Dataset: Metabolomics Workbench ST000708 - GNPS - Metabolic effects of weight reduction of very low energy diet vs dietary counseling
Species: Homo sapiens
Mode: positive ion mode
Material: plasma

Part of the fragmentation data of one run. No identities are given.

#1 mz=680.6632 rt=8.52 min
263.236 <7>
277.211 <3>
295.224 <4>
369.351 <24>
379.278 <2>
381.303 <7>
383.314 <67>
407.311 <100>
409.326 <11>
435.347 <5>
463.368 <2>
465.389 <3>
495.272 <2>
521.443 <2>
521.468 <2>
547.482 <2>
551.318 <3>
575.503 <86>
607.372 <3>
607.398 <2>
663.441 <8>
663.471 <4>
663.560 <8>
663.592 <3>
680.670 <4>

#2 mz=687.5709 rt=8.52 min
147.114 <2>
149.133 <2>
161.133 <1>
163.145 <2>
175.145 <2>
215.181 <3>
229.195 <2>
233.228 <1>
241.191 <2>
243.219 <1>
259.244 <2>
261.257 <1>
301.214 <4>
319.226 <12>
369.352 <46>
517.468 <2>
533.434 <1>
599.482 <1>
669.553 <3>
687.572 <100>

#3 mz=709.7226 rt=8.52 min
88.114 <30>
369.342 <6>
369.362 <13>
541.471 <14>
604.619 <7>
622.602 <11>
709.715 <100>

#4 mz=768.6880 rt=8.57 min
88.112 <14>
147.121 <1>
184.073 <4>
310.306 <6>
341.306 <1>
361.264 <3>
361.278 <1>
369.354 <3>
466.359 <1>
471.381 <1>
551.512 <3>
579.512 <1>
627.530 <5>
627.559 <3>
766.217 <1>
768.682 <100>

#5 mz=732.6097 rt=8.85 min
175.122 <1>
184.073 <13>
203.182 <2>
259.244 <2>
269.223 <1>
287.230 <1>
411.347 <9>
435.354 <2>
437.365 <4>
439.376 <2>
459.341 <2>
459.364 <7>
461.353 <1>
465.397 <1>
487.405 <1>
549.437 <1>
549.472 <5>
549.493 <10>
571.483 <1>
573.460 <1>
573.494 <4>
573.521 <1>
575.507 <2>
575.535 <1>
647.572 <2>
672.633 <2>
684.625 <1>
714.607 <2>
715.582 <4>
732.611 <100>

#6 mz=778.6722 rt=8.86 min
88.112 <8>
100.112 <4>
102.125 <3>
193.021 <7>
221.045 <14>
461.300 <14>
473.334 <35>
519.443 <6>
521.448 <3>
547.471 <37>
575.506 <25>
595.469 <3>
603.520 <4>
672.600 <4>
725.608 <11>
743.620 <100>
743.685 <4>
760.649 <3>
761.630 <14>
761.682 <3>
776.194 <8>

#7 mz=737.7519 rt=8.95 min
88.113 <22>
264.267 <4>
432.277 <2>
432.291 <1>
437.350 <1>
438.365 <2>
439.373 <1>
440.370 <1>
450.300 <2>
466.377 <3>
481.333 <2>
492.358 <1>
492.408 <2>
549.495 <2>
550.471 <1>
571.463 <1>
575.479 <1>
579.524 <3>
579.565 <1>
614.626 <1>
614.645 <2>
632.630 <11>
632.661 <5>
650.629 <3>
650.656 <3>
684.565 <4>
684.619 <1>
702.573 <14>
720.499 <2>
720.583 <1>
720.611 <3>
737.750 <100>

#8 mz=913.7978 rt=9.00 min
575.504 <10>
576.508 <12>
595.460 <2>
596.480 <4>
602.531 <2>
603.537 <4>
621.488 <4>
622.495 <6>
624.506 <3>
631.493 <16>
867.710 <2>
878.734 <100>
896.736 <3>

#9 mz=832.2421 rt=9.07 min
147.068 <3>
184.070 <3>
184.087 <1>
221.084 <6>
281.048 <7>
341.009 <4>
341.027 <2>
355.070 <24>
400.983 <2>
415.018 <1>
429.079 <2>
429.096 <1>
503.117 <4>
521.430 <1>
521.456 <4>
537.487 <2>
559.431 <3>
561.445 <1>
573.493 <1>
577.120 <3>
772.590 <2>
773.503 <2>
815.197 <4>
815.663 <4>
815.688 <4>
832.239 <100>

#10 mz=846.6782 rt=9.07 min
161.132 <2>
184.070 <7>
337.272 <1>
383.371 <3>
474.341 <1>
525.394 <15>
527.388 <4>
535.480 <1>
547.425 <2>
549.399 <5>
550.482 <2>
550.506 <2>
551.415 <1>
551.473 <1>
551.499 <4>
552.489 <2>
564.479 <1>
573.448 <1>
573.479 <4>
573.499 <1>
577.516 <1>
587.485 <2>
589.490 <2>
590.491 <3>
591.504 <2>
617.497 <1>
623.497 <12>
623.537 <3>
631.574 <1>
685.565 <2>
744.614 <4>
759.570 <1>
829.599 <3>
829.685 <4>
829.724 <7>
846.670 <100>

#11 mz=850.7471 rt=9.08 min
88.111 <2>
184.073 <7>
243.208 <3>
261.221 <7>
523.469 <4>
523.490 <2>
535.479 <4>
536.479 <4>
537.461 <10>
537.490 <11>
545.449 <11>
549.473 <4>
551.445 <2>
551.500 <4>
559.445 <6>
559.473 <25>
559.494 <4>
565.477 <5>
573.480 <4>
573.500 <13>
576.468 <5>
577.474 <3>
577.497 <11>
577.523 <6>
689.614 <3>
763.613 <6>
765.617 <4>
797.703 <16>
799.614 <10>
815.629 <7>
815.659 <12>
815.710 <100>
833.714 <4>
833.741 <9>

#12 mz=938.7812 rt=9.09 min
311.238 <3>
549.492 <2>
573.480 <2>
575.502 <15>
576.508 <7>
577.509 <7>
601.514 <23>
621.481 <5>
623.501 <7>
647.503 <8>
649.516 <3>
903.743 <93>
920.763 <2>
938.768 <100>

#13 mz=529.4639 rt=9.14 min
71.086 <1>
149.055 <2>
179.124 <4>
217.167 <1>
219.178 <2>
235.170 <14>
241.154 <2>
417.330 <10>
487.446 <18>
529.464 <100>

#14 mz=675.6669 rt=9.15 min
360.353 <21>
640.629 <100>
658.639 <2>
675.665 <12>

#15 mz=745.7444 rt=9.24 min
80.948 <3>
88.078 <5>
88.112 <81>
184.068 <2>
523.474 <4>
604.531 <3>
604.548 <7>
680.627 <18>
680.655 <3>
685.561 <3>
687.548 <7>
687.579 <16>
745.748 <100>

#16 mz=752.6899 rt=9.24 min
88.078 <2>
88.113 <42>
364.317 <1>
365.146 <1>
369.339 <1>
369.353 <3>
647.582 <1>
734.608 <1>
734.768 <1>
752.693 <100>

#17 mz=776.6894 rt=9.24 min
88.112 <20>
177.126 <1>
184.071 <1>
219.130 <1>
219.152 <1>
360.349 <1>
360.386 <1>
369.349 <1>
455.403 <1>
477.344 <1>
480.409 <1>
493.412 <1>
503.359 <2>
503.387 <2>
504.411 <1>
523.473 <1>
549.479 <4>
549.520 <1>
573.491 <1>
575.502 <1>
577.517 <13>
577.560 <1>
640.631 <10>
675.673 <2>
716.570 <1>
741.629 <1>
759.628 <1>
776.684 <100>

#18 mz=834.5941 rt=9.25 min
88.109 <1>
184.074 <12>
185.087 <1>
285.249 <1>
369.351 <1>
369.365 <2>
523.453 <1>
523.481 <2>
536.365 <1>
547.455 <1>
549.496 <3>
551.504 <4>
561.435 <4>
561.473 <1>
561.511 <1>
575.501 <4>
576.483 <1>
577.510 <2>
577.536 <2>
589.487 <5>
603.530 <3>
651.521 <1>
678.463 <1>
678.479 <1>
734.477 <3>
774.570 <1>
774.609 <2>
775.522 <3>
799.555 <1>
799.583 <1>
799.681 <1>
799.745 <1>
800.597 <1>
816.777 <1>
817.695 <6>
834.593 <100>

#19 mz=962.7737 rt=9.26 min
88.111 <2>
267.208 <1>
291.208 <1>
293.227 <1>
309.210 <1>
523.432 <1>
575.511 <1>
589.479 <1>
597.466 <1>
597.489 <2>
599.497 <1>
599.522 <1>
601.520 <11>
613.495 <2>
615.506 <1>
623.514 <1>
625.506 <3>
625.529 <1>
627.556 <1>
633.586 <1>
641.509 <1>
643.559 <1>
644.517 <1>
645.533 <1>
647.532 <2>
651.529 <1>
665.489 <2>
665.527 <1>
671.483 <2>
689.505 <1>
877.722 <1>
927.750 <18>
944.789 <1>
945.728 <3>
945.767 <6>
962.765 <100>

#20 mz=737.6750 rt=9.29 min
263.235 <4>
437.365 <17>
438.367 <26>
439.378 <43>
440.383 <67>
463.381 <60>
464.382 <100>
465.389 <17>
466.401 <26>
467.413 <4>
491.407 <10>
492.413 <19>
493.419 <3>
494.431 <7>
494.453 <3>
519.446 <4>
520.452 <5>
521.451 <6>
522.456 <16>
524.483 <5>
547.467 <3>
548.476 <16>
549.487 <11>
550.488 <47>
575.505 <22>
576.510 <94>
577.509 <3>
578.526 <21>
604.535 <14>
702.610 <7>
720.625 <7>
735.287 <4>

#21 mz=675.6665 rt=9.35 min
360.352 <14>
640.629 <100>
675.666 <11>

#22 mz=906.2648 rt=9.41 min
183.110 <1>
207.023 <1>
221.079 <3>
267.217 <1>
281.052 <4>
285.216 <1>
285.228 <2>
295.101 <2>
339.299 <1>
341.015 <4>
341.032 <1>
355.074 <9>
369.126 <2>
415.032 <3>
429.087 <15>
429.118 <1>
565.495 <4>
577.497 <3>
577.527 <1>
578.508 <3>
578.532 <2>
588.513 <2>
592.531 <4>
597.508 <2>
599.498 <2>
603.532 <8>
603.559 <2>
604.537 <11>
623.514 <7>
624.515 <3>
625.551 <2>
629.555 <2>
870.786 <1>
871.746 <1>
871.774 <1>
906.259 <100>

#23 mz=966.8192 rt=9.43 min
337.257 <3>
339.291 <2>
575.507 <6>
577.519 <15>
603.533 <13>
604.541 <4>
605.542 <4>
629.554 <5>
649.520 <12>
651.541 <2>
675.537 <7>
913.757 <2>
931.775 <100>
966.809 <97>

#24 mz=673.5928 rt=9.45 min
135.120 <2>
147.114 <3>
149.132 <2>
161.131 <2>
175.147 <2>
201.164 <2>
205.194 <2>
215.178 <2>
243.207 <2>
259.241 <2>
305.247 <9>
367.337 <11>
369.352 <73>
671.431 <1>
673.591 <100>

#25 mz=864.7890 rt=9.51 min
279.230 <2>
519.439 <5>
549.487 <3>
551.503 <56>
565.482 <26>
577.517 <17>
591.500 <100>
847.739 <26>

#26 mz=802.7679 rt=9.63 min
184.072 <17>
236.240 <7>
264.268 <13>
481.422 <19>
501.402 <6>
502.397 <12>
502.498 <17>
503.412 <31>
505.424 <33>
507.440 <14>
509.451 <6>
520.500 <5>
522.531 <7>
528.411 <15>
529.421 <27>
531.446 <10>
535.470 <8>
543.448 <8>
545.457 <18>
547.472 <20>
559.456 <8>
561.489 <12>
573.486 <41>
575.498 <17>
577.508 <6>
577.533 <4>
578.520 <40>
579.524 <48>
601.521 <91>
603.547 <4>
767.649 <8>
784.597 <5>
784.754 <100>
784.807 <4>
785.655 <16>
785.686 <9>

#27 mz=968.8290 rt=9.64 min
311.233 <2>
577.518 <16>
603.533 <8>
605.547 <8>
606.557 <4>
631.561 <5>
649.512 <5>
651.534 <13>
677.547 <6>
933.786 <100>
950.812 <2>
951.792 <4>
968.822 <90>

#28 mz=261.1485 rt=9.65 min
67.050 <2>
98.976 <100>
99.980 <29>
140.003 <19>
141.004 <18>
159.033 <10>
159.969 <20>
159.994 <3>
160.036 <32>
200.055 <6>
201.061 <18>
202.133 <8>
219.086 <20>

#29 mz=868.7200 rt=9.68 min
261.222 <10>
311.263 <8>
521.451 <6>
523.463 <8>
545.462 <9>
546.448 <7>
546.468 <9>
547.459 <13>
548.477 <12>
549.480 <15>
552.505 <24>
553.513 <15>
569.468 <8>
570.470 <7>
571.472 <78>
573.486 <99>
574.502 <8>
575.489 <8>
579.540 <7>
593.518 <8>
594.517 <40>
595.521 <53>
596.467 <8>
597.484 <81>
599.511 <23>
623.489 <6>
625.515 <8>
783.647 <11>
833.689 <7>
833.723 <5>
851.712 <100>
865.979 <10>

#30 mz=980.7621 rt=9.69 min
281.049 <3>
291.230 <7>
309.226 <2>
341.007 <3>
355.062 <3>
429.080 <2>
577.511 <7>
655.512 <10>
822.650 <13>
822.711 <7>
895.702 <4>
895.750 <3>
898.735 <3>
903.759 <11>
945.753 <9>
945.804 <3>
963.726 <100>
963.773 <16>

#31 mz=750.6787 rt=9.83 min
88.112 <17>
467.429 <2>
468.397 <1>
468.421 <1>
493.418 <1>
494.433 <2>
494.441 <1>
494.474 <1>
522.469 <1>
549.497 <1>
550.527 <1>
552.514 <1>
577.506 <1>
578.505 <1>
578.519 <1>
677.526 <1>
750.673 <100>

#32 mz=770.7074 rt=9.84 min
468.407 <4>
469.405 <4>
469.425 <3>
470.426 <5>
471.424 <2>
494.436 <9>
495.431 <14>
496.436 <16>
497.437 <15>
498.455 <2>
522.440 <2>
522.481 <2>
523.455 <7>
524.476 <8>
525.453 <2>
525.481 <3>
525.502 <2>
526.488 <2>
527.480 <3>
551.486 <2>
552.476 <2>
552.509 <4>
553.494 <3>
553.524 <2>
554.519 <1>
555.508 <1>
555.534 <1>
579.519 <7>
580.536 <5>
580.567 <1>
581.531 <7>
583.558 <1>
753.677 <3>
768.214 <2>
768.276 <2>
770.707 <100>

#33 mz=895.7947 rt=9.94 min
269.226 <4>
287.237 <7>
311.258 <6>
337.273 <7>
521.455 <5>
522.458 <7>
547.473 <5>
548.476 <8>
549.487 <11>
550.493 <14>
572.474 <4>
573.489 <59>
574.492 <100>
575.503 <15>
576.506 <28>
595.474 <5>
596.473 <12>
597.490 <20>
598.493 <40>
599.503 <11>
600.507 <23>
602.526 <9>
621.489 <7>
622.490 <17>
623.504 <13>
624.505 <36>
650.521 <7>
860.723 <8>
878.733 <81>
892.898 <7>

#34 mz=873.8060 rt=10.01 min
261.221 <3>
262.225 <4>
263.229 <3>
572.472 <7>
573.481 <30>
574.487 <52>
575.495 <83>
576.501 <93>
577.509 <51>
578.513 <42>
597.486 <7>
598.489 <24>
599.495 <49>
600.500 <62>
601.509 <38>
602.515 <38>
603.526 <4>
838.726 <12>
856.737 <100>
870.950 <3>

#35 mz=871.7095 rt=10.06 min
243.209 <4>
261.221 <9>
262.224 <4>
263.236 <3>
313.274 <6>
314.275 <3>
317.246 <2>
337.274 <4>
338.277 <2>
523.460 <2>
524.465 <3>
547.473 <2>
548.474 <3>
549.488 <12>
550.491 <19>
571.473 <8>
572.476 <18>
573.489 <45>
574.492 <80>
575.503 <55>
576.507 <99>
577.517 <5>
578.522 <9>
597.488 <45>
598.491 <96>
599.501 <13>
600.507 <28>
601.522 <3>
602.520 <7>
625.518 <2>
626.518 <6>
836.720 <14>
854.732 <100>
868.967 <7>

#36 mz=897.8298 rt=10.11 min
203.180 <2>
269.227 <4>
287.238 <5>
288.241 <3>
311.258 <3>
313.267 <7>
314.275 <4>
337.275 <5>
338.278 <3>
339.291 <4>
340.292 <2>
548.475 <2>
549.488 <12>
550.492 <19>
573.487 <7>
574.492 <15>
575.504 <49>
576.508 <83>
577.519 <3>
578.521 <4>
597.487 <18>
598.492 <39>
599.505 <29>
600.508 <61>
601.521 <18>
602.523 <41>
603.537 <3>
604.537 <5>
623.506 <23>
624.508 <54>
625.522 <11>
626.524 <23>
652.540 <6>
862.734 <12>
880.750 <100>
894.909 <6>

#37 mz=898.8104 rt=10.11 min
263.237 <3>
287.236 <3>
313.270 <3>
314.274 <3>
337.276 <4>
338.276 <3>
339.292 <4>
549.485 <4>
550.493 <11>
551.497 <9>
573.488 <5>
574.490 <5>
575.500 <23>
576.509 <42>
577.511 <42>
597.490 <4>
598.491 <17>
599.503 <74>
600.506 <23>
601.518 <100>
602.521 <16>
603.529 <27>
623.507 <5>
624.508 <20>
625.513 <33>
626.522 <9>
627.521 <18>
653.546 <4>
863.745 <10>
881.758 <95>
895.906 <3>

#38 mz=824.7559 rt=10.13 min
522.459 <2>
523.464 <5>
524.469 <9>
525.474 <13>
526.482 <11>
527.482 <7>
547.463 <1>
548.476 <4>
549.480 <12>
550.484 <18>
551.489 <16>
552.497 <5>
553.501 <3>
576.503 <3>
577.513 <7>
578.512 <11>
579.514 <12>
580.531 <1>
581.526 <1>
789.691 <1>
807.701 <1>
807.732 <1>
822.122 <1>
824.752 <100>

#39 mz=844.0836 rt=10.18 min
135.102 <11>
262.257 <16>
509.457 <73>
523.477 <100>
537.485 <56>
547.482 <76>
549.466 <11>
549.502 <11>
551.515 <11>
571.494 <19>
573.499 <47>
575.509 <58>

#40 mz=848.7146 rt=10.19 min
261.220 <2>
263.235 <2>
313.272 <3>
314.275 <2>
523.470 <2>
524.475 <3>
525.477 <2>
547.472 <7>
548.476 <18>
549.486 <57>
550.491 <49>
551.496 <58>
552.507 <20>
553.510 <20>
573.489 <20>
574.492 <67>
575.497 <100>
576.507 <40>
577.513 <61>
578.523 <4>
579.525 <5>
601.519 <4>
602.523 <14>
603.528 <25>
813.724 <9>
831.736 <31>
846.051 <5>
